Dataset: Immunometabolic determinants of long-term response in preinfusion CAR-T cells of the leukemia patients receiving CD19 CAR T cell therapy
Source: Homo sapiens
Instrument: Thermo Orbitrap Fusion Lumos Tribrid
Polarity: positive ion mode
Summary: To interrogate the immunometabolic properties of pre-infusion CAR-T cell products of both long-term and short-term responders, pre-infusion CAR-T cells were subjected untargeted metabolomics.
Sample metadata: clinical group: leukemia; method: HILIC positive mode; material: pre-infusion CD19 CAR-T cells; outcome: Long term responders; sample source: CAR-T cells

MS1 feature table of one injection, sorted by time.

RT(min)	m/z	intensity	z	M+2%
0.04	102.0913	8.0e5	-	-
0.04	329.0056	6.3e5	-	-
0.04	92.0368	6.2e5	-	-
0.04	100.0505	5.9e5	-	-
0.04	195.1379	5.0e5	-	-
0.04	123.0915	4.0e5	-	-
0.04	129.0658	3.8e5	-	-
0.04	98.9841	3.6e5	-	-
0.04	164.0567	3.5e5	-	-
0.04	212.1281	3.1e5	-	-
0.04	154.1225	2.8e5	-	-
0.04	72.0682	2.8e5	-	-
0.04	177.0771	2.5e5	-	-
0.04	162.0900	2.4e5	-	-
0.05	99.0916	9.8e5	-	-
0.05	80.0494	8.8e5	-	-
0.05	103.0866	6.7e5	-	-
0.05	116.1069	5.2e5	-	-
0.05	117.0658	4.8e5	-	-
0.05	152.0818	3.5e5	-	-
0.06	137.0821	8.5e5	-	-
0.06	188.0931	6.1e5	-	-
0.06	87.0553	5.8e5	-	-
0.06	134.0712	5.6e5	-	-
0.06	229.1196	5.3e5	-	-
0.06	175.0979	5.2e5	-	-
0.06	217.1196	4.6e5	-	-
0.06	200.0931	4.5e5	-	-
0.06	189.1135	3.3e5	-	-
0.06	155.0815	3.1e5	-	-
0.06	108.0556	2.8e5	-	-
0.06	173.0821	2.3e5	-	-
0.06	123.0665	2.1e5	-	-
0.06	191.0927	2.1e5	-	-
0.06	230.1397	2.0e5	-	-
0.06	281.9939	2.0e5	-	-
0.06	167.1290	2.0e5	-	-
0.06	267.1591	1.9e5	-	-
0.06	218.1035	1.9e5	-	-
0.06	191.1291	1.8e5	-	-
0.06	152.1182	1.8e5	-	-
0.06	300.9888	1.6e5	-	-
0.06	75.9948	1.5e5	-	-
0.06	185.0921	1.5e5	-	-
0.06	192.0880	1.4e5	-	-
0.06	161.0960	1.4e5	-	-
0.06	171.1015	1.3e5	-	-
0.06	90.0550	1.2e5	-	-
0.06	251.1279	1.1e5	-	-
0.06	79.0416	9.6e4	-	-
0.07	190.1088	9.2e5	-	-
0.07	101.0345	9.2e5	-	-
0.07	76.0393	8.2e5	-	-
0.07	125.0709	7.9e5	-	-
0.07	167.0927	7.9e5	-	-
0.07	109.0760	7.7e5	-	-
0.07	153.1135	7.0e5	-	-
0.07	86.0838	6.9e5	-	-
0.07	178.1088	6.6e5	-	-
0.07	176.0931	5.9e5	-	-
0.07	145.0972	5.7e5	-	-
0.07	192.1244	5.7e5	-	-
0.07	111.0552	4.9e5	-	-
0.07	243.1351	4.2e5	-	-
0.07	231.1355	4.0e5	-	-
0.07	96.0556	4.0e5	-	-
0.07	216.1242	3.9e5	-	-
0.07	203.1035	3.5e5	-	-
0.07	96.0681	3.5e5	-	-
0.07	100.0631	3.3e5	-	-
0.07	182.0925	3.3e5	-	-
0.07	154.0975	3.0e5	-	-
0.07	183.0877	3.0e5	-	-
0.07	179.1292	3.0e5	-	-
0.07	206.1401	2.8e5	-	-
0.07	103.0501	2.8e5	-	-
0.07	84.0637	2.7e5	-	-
0.07	184.1082	2.5e5	-	-
0.07	162.1025	2.4e5	-	-
0.07	270.1460	2.4e5	-	-
0.07	193.1084	2.4e5	-	-
0.07	115.1229	2.3e5	-	-
0.07	135.0665	2.2e5	-	-
0.07	187.0977	2.1e5	-	-
0.07	208.1193	2.1e5	-	-
0.07	128.1182	1.8e5	-	-
0.07	228.1242	1.8e5	-	-
0.07	72.0807	1.6e5	-	-
0.07	167.0815	1.5e5	-	-
0.07	214.9878	1.5e5	-	-
0.07	201.1133	1.1e5	-	-
0.07	210.1125	1.1e5	-	-
0.07	280.2636	9.8e4	-	-
0.08	100.0586	1.8e5	-	-
0.08	207.1380	1.2e5	-	-
0.08	127.1229	1.2e5	-	-
0.09	213.1125	1.6e5	-	-
0.09	137.0457	1.3e5	-	-
0.09	111.0666	1.1e5	-	-
0.09	344.2281	9.9e4	-	-
